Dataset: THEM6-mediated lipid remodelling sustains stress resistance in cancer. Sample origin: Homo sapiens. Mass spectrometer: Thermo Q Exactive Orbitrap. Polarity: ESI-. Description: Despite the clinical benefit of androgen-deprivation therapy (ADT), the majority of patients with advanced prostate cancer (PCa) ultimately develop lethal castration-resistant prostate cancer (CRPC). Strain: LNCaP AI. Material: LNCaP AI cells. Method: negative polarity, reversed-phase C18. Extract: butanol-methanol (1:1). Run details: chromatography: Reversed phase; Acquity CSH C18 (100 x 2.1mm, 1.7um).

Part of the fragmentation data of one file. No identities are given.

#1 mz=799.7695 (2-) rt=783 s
125.8964 (Intensität 11)
176.9362 (Intensität 35)
188.3868 (Intensität 11)
194.9469 (Intensität 100)
214.2187 (Intensität 14)
389.4092 (Intensität 15)
485.5785 (Intensität 16)
576.2056 (Intensität 17)
691.6107 (Intensität 20)
718.7509 (Intensität 87)
816.7239 (Intensität 66)
1201.9966 (Intensität 18)
1236.3619 (Intensität 19)

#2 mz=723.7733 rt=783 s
96.9697 (Intensität 100)
176.9357 (Intensität 57)
194.9468 (Intensität 30)
289.9526 (Intensität 13)
608.2383 (Intensität 15)

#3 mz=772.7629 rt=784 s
78.9587 (Intensität 7)
86.0585 (Intensität 6)
96.9696 (Intensität 38)
176.9361 (Intensität 29)
194.9469 (Intensität 15)
216.9294 (Intensität 7)
424.7966 (Intensität 31)
442.8063 (Intensität 100)
460.8198 (Intensität 59)
478.8277 (Intensität 57)
522.7768 (Intensität 8)
540.7930 (Intensität 7)
541.7901 (Intensität 8)
558.7975 (Intensität 12)
576.8102 (Intensität 27)

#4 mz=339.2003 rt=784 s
62.0795 (Intensität 2)
78.9589 (Intensität 4)
96.9695 (Intensität 5)
200.9196 (Intensität 3)
203.2190 (Intensität 3)
302.8709 (Intensität 5)
322.9671 (Intensität 3)
339.2000 (Intensität 100)

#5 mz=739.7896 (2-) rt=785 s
121.5997 (Intensität 8)
168.3507 (Intensität 9)
176.9363 (Intensität 20)
194.9470 (Intensität 100)
216.9265 (Intensität 9)
275.3459 (Intensität 9)
336.8909 (Intensität 9)
402.3347 (Intensität 12)
458.2128 (Intensität 10)
598.7874 (Intensität 41)
696.7678 (Intensität 62)
1402.9199 (Intensität 10)

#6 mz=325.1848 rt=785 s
51.9684 (Intensität 1)
132.9039 (Intensität 1)
183.0121 (Intensität 1)
305.8016 (Intensität 1)
325.1847 (Intensität 100)

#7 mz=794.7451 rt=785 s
78.9589 (Intensität 20)
85.1064 (Intensität 14)
96.9695 (Intensität 81)
159.0262 (Intensität 15)
306.1162 (Intensität 16)
340.1646 (Intensität 20)
442.8063 (Intensität 18)
464.7872 (Intensität 27)
526.7459 (Intensität 100)
544.7573 (Intensität 71)
562.7667 (Intensität 33)
580.7767 (Intensität 38)
598.7855 (Intensität 26)
657.8354 (Intensität 18)
658.7979 (Intensität 19)
700.2535 (Intensität 22)
758.6583 (Intensität 21)

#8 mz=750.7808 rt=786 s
96.9696 (Intensität 39)
176.9361 (Intensität 27)
194.9464 (Intensität 44)
198.9191 (Intensität 9)
216.9282 (Intensität 29)
289.8797 (Intensität 5)
300.8683 (Intensität 7)
318.8761 (Intensität 10)
336.8907 (Intensität 6)
340.8586 (Intensität 6)
402.8154 (Intensität 23)
420.8246 (Intensität 64)
438.8348 (Intensität 41)
456.8467 (Intensität 100)

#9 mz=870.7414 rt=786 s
78.9589 (Intensität 24)
96.9695 (Intensität 79)
108.9660 (Intensität 14)
141.1838 (Intensität 18)
176.9359 (Intensität 18)
194.9465 (Intensität 31)
383.1200 (Intensität 17)
428.1131 (Intensität 16)
432.9118 (Intensität 18)
442.8088 (Intensität 81)
460.8191 (Intensität 87)
478.8277 (Intensität 100)
540.5906 (Intensität 18)
576.8054 (Intensität 87)

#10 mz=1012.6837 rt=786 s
96.9696 (Intensität 100)
101.9053 (Intensität 38)
133.0237 (Intensität 47)
201.7596 (Intensität 40)
242.7325 (Intensität 60)
351.1368 (Intensität 45)
566.7407 (Intensität 56)
620.7759 (Intensität 56)

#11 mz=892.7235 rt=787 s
68.9772 (Intensität 15)
78.9590 (Intensität 22)
96.9697 (Intensität 33)
171.7896 (Intensität 17)
176.9366 (Intensität 27)
194.9469 (Intensität 34)
254.2654 (Intensität 19)
345.4199 (Intensität 17)
513.6221 (Intensität 18)
526.7446 (Intensität 18)
544.7543 (Intensität 100)
580.7751 (Intensität 31)
598.7887 (Intensität 85)
702.1283 (Intensität 18)
703.6295 (Intensität 20)
745.8835 (Intensität 18)
887.2319 (Intensität 17)

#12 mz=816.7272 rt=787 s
96.9694 (Intensität 100)
102.0586 (Intensität 39)
400.1197 (Intensität 52)
566.7381 (Intensität 93)
